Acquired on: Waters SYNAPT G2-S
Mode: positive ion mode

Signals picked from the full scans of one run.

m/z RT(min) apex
263.089 5.06 1.4e3
173.079 5.06 5.2e2
306.132 5.06 5.1e2
188.938 5.06 2.8e2
235.169 5.14 4.2e3
268.910 5.14 2.7e3
217.159 5.14 1.6e3
305.147 5.14 1.5e3
411.200 5.14 1.4e3
317.146 5.14 9.5e2
158.962 5.14 8.6e2
181.933 5.14 6.5e2
286.921 5.14 5.5e2
131.951 5.14 5.1e2
195.912 5.20 3.8e3
190.934 5.20 3.7e3
208.944 5.20 1.7e3
245.894 5.20 1.3e3
456.191 5.20 1.1e3
209.939 5.20 9.9e2
303.171 5.28 3.7e3
299.128 5.28 3.5e3
133.065 5.28 2.2e3
385.184 5.28 1.9e3
191.941 5.28 1.4e3
519.218 5.28 1.4e3
112.957 5.28 1.2e3
236.939 5.28 1.1e3
141.959 5.28 7.2e2
209.928 5.28 5.8e2
196.913 5.28 4.3e2
229.123 5.34 3.9e3
123.081 5.34 3.3e3
288.217 5.34 3.3e3
113.964 5.34 3.0e3
175.076 5.34 1.4e3
461.142 5.34 1.4e3
167.918 5.34 1.2e3
254.024 5.34 1.0e3
277.108 5.34 9.2e2
309.178 5.34 6.2e2
179.918 5.34 4.1e2
309.080 5.34 3.7e2
137.988 5.40 3.1e3
191.071 5.40 1.4e3
126.972 5.40 1.3e3
358.129 5.40 1.0e3
115.965 5.40 9.9e2
250.900 5.40 9.6e2
159.957 5.40 9.2e2
107.050 5.40 7.9e2
237.935 5.40 5.5e2
117.960 5.40 4.9e2
232.097 5.40 4.2e2
401.178 5.48 3.6e3
457.202 5.48 3.5e3
225.147 5.48 1.5e3
100.957 5.48 9.3e2
192.949 5.48 8.8e2
114.972 5.48 6.8e2
397.183 5.48 5.5e2
175.149 5.53 3.0e3
137.097 5.53 3.0e3
313.132 5.53 2.9e3
185.133 5.53 2.7e3
140.069 5.53 1.8e3
456.185 5.53 1.2e3
125.987 5.53 7.7e2
306.189 5.53 7.1e2
359.167 5.53 5.6e2
289.140 5.53 5.1e2
486.120 5.53 4.6e2
217.106 5.53 4.5e2
410.150 5.61 1.3e3
431.128 5.61 6.7e2
268.154 5.61 6.0e2
145.065 5.75 4.3e3
467.188 5.75 3.9e3
429.166 5.75 3.4e3
239.059 5.75 2.6e3
345.188 5.75 2.2e3
333.130 5.75 1.3e3
415.157 5.75 1.2e3
367.172 5.81 3.1e3
221.117 5.81 2.9e3
149.060 5.81 2.5e3
211.132 5.81 2.0e3
299.146 5.81 1.9e3
239.128 5.81 1.7e3
289.104 5.81 1.5e3
214.986 5.81 9.3e2
328.155 5.81 9.3e2
530.248 5.87 4.2e3
309.130 5.87 3.3e3
290.142 5.87 3.3e3
229.158 5.87 2.1e3
593.233 5.87 1.3e3
229.143 5.87 1.2e3
423.164 5.87 8.6e2
330.172 5.95 2.8e3
293.172 5.95 2.6e3
488.251 5.95 2.3e3
177.091 5.95 1.6e3
229.123 6.01 4.4e3
363.177 6.01 4.0e3
151.076 6.01 3.9e3
263.127 6.01 2.8e3
217.122 6.01 2.8e3
259.131 6.01 2.7e3
245.117 6.01 2.7e3
410.268 6.01 2.1e3
572.303 6.01 1.9e3
411.199 6.01 1.5e3
441.173 6.01 1.4e3
425.142 6.09 4.2e3
385.146 6.09 4.0e3
433.145 6.09 3.5e3
499.213 6.09 3.4e3
343.161 6.09 3.1e3
247.094 6.15 3.8e3
283.206 6.15 3.6e3
161.097 6.15 2.6e3
471.220 6.15 2.2e3
379.174 6.15 2.1e3
130.050 6.15 2.0e3
322.200 6.15 1.7e3
371.204 6.24 3.1e3
303.158 6.24 3.0e3
383.204 6.24 2.2e3
471.186 6.24 1.4e3
317.211 6.30 4.2e3
177.128 6.30 4.1e3
381.189 6.30 3.8e3
189.090 6.30 3.0e3
399.199 6.30 2.8e3
327.178 6.30 2.8e3
297.184 6.30 2.7e3
307.152 6.30 2.4e3
273.147 6.30 1.2e3
495.220 6.30 1.2e3
395.240 6.36 3.4e3
325.198 6.36 3.2e3
161.060 6.36 2.4e3
137.060 6.36 2.3e3
487.249 6.44 4.2e3
509.235 6.44 4.0e3
351.214 6.44 3.1e3
411.234 6.44 2.8e3
249.148 6.44 2.4e3
401.213 6.44 2.3e3
425.179 6.44 2.3e3
163.112 6.44 2.2e3
497.234 6.44 2.0e3
303.232 6.44 2.0e3
525.230 6.44 1.9e3
203.107 6.44 1.9e3
291.157 6.44 1.9e3
322.168 6.44 1.8e3
369.189 6.44 1.7e3
173.096 6.44 1.7e3
389.120 6.50 4.1e3
335.184 6.50 4.1e3
409.182 6.50 4.1e3
377.194 6.50 3.7e3
395.203 6.50 3.6e3
451.157 6.50 3.4e3
291.196 6.50 3.1e3
427.194 6.50 3.1e3
251.179 6.50 2.9e3
335.220 6.50 2.9e3
553.260 6.50 2.7e3
333.168 6.50 2.1e3
310.164 6.50 2.1e3
497.198 6.50 1.8e3
137.133 6.50 1.6e3
391.209 6.58 4.0e3
498.173 6.58 3.4e3
135.081 6.58 3.3e3
231.139 6.58 3.2e3
261.147 6.58 2.9e3
319.152 6.58 2.7e3
163.149 6.58 2.6e3
333.205 6.58 2.2e3
415.303 6.64 3.9e3
335.237 6.64 3.5e3
349.162 6.64 2.2e3
215.106 6.64 2.2e3
393.189 6.64 2.0e3
389.193 6.64 1.8e3
316.156 6.64 1.6e3
551.244 6.64 1.5e3
360.183 6.64 1.5e3
409.219 6.72 3.9e3
207.175 6.72 3.5e3
307.190 6.72 3.4e3
289.179 6.72 3.2e3
438.217 6.72 2.9e3
539.281 6.72 2.5e3
443.188 6.72 2.4e3
293.211 6.72 2.1e3
407.204 6.72 1.9e3
277.178 6.72 1.8e3
555.277 6.72 1.8e3
429.208 6.72 1.6e3
373.198 6.72 1.5e3
189.164 6.78 4.4e3
175.149 6.78 4.4e3
107.086 6.78 4.3e3
149.133 6.78 4.1e3
318.172 6.78 3.2e3
275.200 6.78 3.1e3
187.112 6.78 3.0e3
167.086 6.78 2.8e3
351.178 6.78 2.8e3
109.102 6.78 2.7e3
189.128 6.78 2.6e3
375.214 6.78 2.6e3
121.065 6.78 2.1e3
205.122 6.78 2.1e3
451.229 6.78 2.0e3
169.065 6.78 1.5e3
231.174 6.78 1.5e3
257.155 6.85 3.9e3
363.178 6.85 3.9e3
533.309 6.85 3.7e3
419.240 6.85 3.6e3
309.167 6.85 3.0e3
327.160 6.85 1.9e3
337.199 6.85 1.8e3
303.196 6.85 1.6e3
403.208 6.85 1.3e3
137.097 6.85 1.3e3
563.353 6.85 1.2e3
361.198 6.85 1.1e3
407.240 6.85 8.8e2
589.297 6.93 2.4e3
537.265 6.93 2.4e3
257.190 6.93 2.2e3
523.247 6.93 1.9e3
381.226 6.93 1.7e3
545.343 6.93 1.5e3
547.359 6.93 1.5e3
521.269 6.93 1.2e3
456.227 6.93 1.1e3
497.237 6.93 1.0e3
347.184 6.99 4.3e3
377.229 6.99 4.3e3
517.240 6.99 3.0e3
239.164 6.99 2.9e3
305.173 6.99 2.5e3
309.204 6.99 1.9e3
417.224 6.99 1.9e3
435.235 6.99 1.5e3
363.215 6.99 1.4e3
541.298 6.99 1.4e3
421.255 6.99 1.2e3
439.267 6.99 1.1e3
232.997 6.99 1.0e3
507.219 6.99 9.8e2
361.236 6.99 9.1e2
609.362 7.07 4.2e3
479.224 7.07 1.9e3
347.221 7.07 1.6e3
457.241 7.07 1.6e3
379.245 7.13 3.2e3
563.281 7.13 2.3e3
519.254 7.13 1.2e3
481.239 7.13 9.0e2
337.236 7.21 3.5e3
455.263 7.21 2.7e3
529.235 7.21 2.2e3
471.219 7.21 1.4e3
481.277 7.21 1.0e3
523.287 7.27 3.7e3
531.219 7.27 3.6e3
468.270 7.27 3.4e3
301.075 7.27 2.8e3
305.209 7.27 5.7e2
140.069 7.33 2.0e3
635.376 7.33 1.5e3
419.167 7.33 1.1e3
457.275 7.33 9.9e2
491.224 7.33 9.9e2
503.261 7.33 9.0e2
271.206 7.33 8.4e2
527.282 7.33 6.6e2
125.987 7.33 6.2e2
190.934 7.33 4.7e2
337.252 7.41 4.0e3
203.180 7.41 3.3e3
479.272 7.41 2.9e3
273.222 7.41 2.8e3
271.188 7.41 1.1e3
501.256 7.41 1.1e3
291.157 7.41 1.0e3
227.181 7.41 6.9e2
351.256 7.41 4.8e2
357.204 7.41 3.7e2
401.230 7.46 2.1e3
441.185 7.46 1.5e3
507.255 7.46 1.5e3
230.248 7.46 9.1e2
551.282 7.46 9.0e2
245.227 7.46 5.0e2
201.957 7.46 4.4e2
343.188 7.46 4.2e2
493.276 7.54 4.4e3
449.251 7.54 2.7e3
537.303 7.54 2.5e3
432.311 7.54 2.4e3
405.224 7.54 2.3e3
423.235 7.54 1.3e3
421.186 7.54 8.8e2
471.262 7.54 7.9e2
505.276 7.54 6.3e2
515.223 7.60 2.9e3
493.239 7.60 1.8e3
295.225 7.60 1.6e3
229.158 7.60 2.9e2
209.118 7.68 2.8e3
497.273 7.68 7.3e2
193.131 7.68 3.7e2
105.955 7.68 1.9e2
367.209 7.74 2.3e3
350.254 7.74 2.1e3
117.960 7.74 8.8e2
507.291 7.74 5.6e2
301.160 7.74 5.2e2
421.220 7.80 3.0e3
115.965 7.80 1.7e3
300.326 7.80 1.5e3
371.163 7.80 1.4e3
443.202 7.80 1.2e3
205.195 7.80 5.0e2
323.185 7.80 2.9e2
145.105 7.87 2.8e2
101.958 7.87 2.7e2
317.172 7.87 2.5e2
178.123 7.87 2.1e2
158.966 7.87 2.0e2
329.209 7.93 1.6e3
184.888 7.93 5.8e2
273.093 7.93 3.7e2
575.285 7.93 3.5e2
186.185 7.93 2.8e2
373.195 7.93 2.7e2
357.278 8.01 2.7e3
337.235 8.01 2.2e3
345.204 8.01 1.7e3
471.234 8.01 1.1e3
285.204 8.01 9.3e2
144.983 8.01 2.9e2
230.141 8.01 2.4e2
307.188 8.07 3.6e3
100.958 8.07 2.1e3
323.161 8.07 8.9e2
245.152 8.07 8.7e2
619.311 8.07 5.4e2
171.100 8.07 3.7e2
268.299 8.07 2.3e2
139.989 8.15 3.5e3
116.973 8.15 4.0e2
179.143 8.15 3.2e2
331.187 8.15 3.1e2
158.097 8.15 2.6e2
375.214 8.20 7.3e2
367.245 8.20 5.2e2
333.206 8.20 2.9e2
134.068 8.20 2.8e2
124.965 8.26 1.5e3
161.133 8.26 9.4e2
249.183 8.26 5.9e2
165.992 8.26 5.7e2
143.960 8.26 4.2e2
436.346 8.34 1.2e3
321.205 8.34 5.7e2
327.194 8.34 4.7e2
441.295 8.34 2.2e2
102.955 8.40 3.9e2
307.226 8.40 2.2e2
174.129 8.47 3.9e2
385.177 8.53 3.3e3
157.083 8.53 3.3e2
283.189 8.53 3.2e2
141.984 8.61 1.5e3
263.198 8.61 6.8e2
126.960 8.61 6.2e2
143.982 8.61 3.0e2
335.219 8.67 4.2e3
654.381 8.67 3.1e3
269.209 8.67 2.1e3
401.287 8.67 1.5e3
100.511 8.67 5.8e2
500.290 8.67 5.3e2
174.090 8.67 5.1e2
615.346 8.73 4.0e3
421.234 8.73 3.0e3
149.024 8.73 2.4e3
630.021 8.73 1.9e3
551.985 8.73 1.9e3
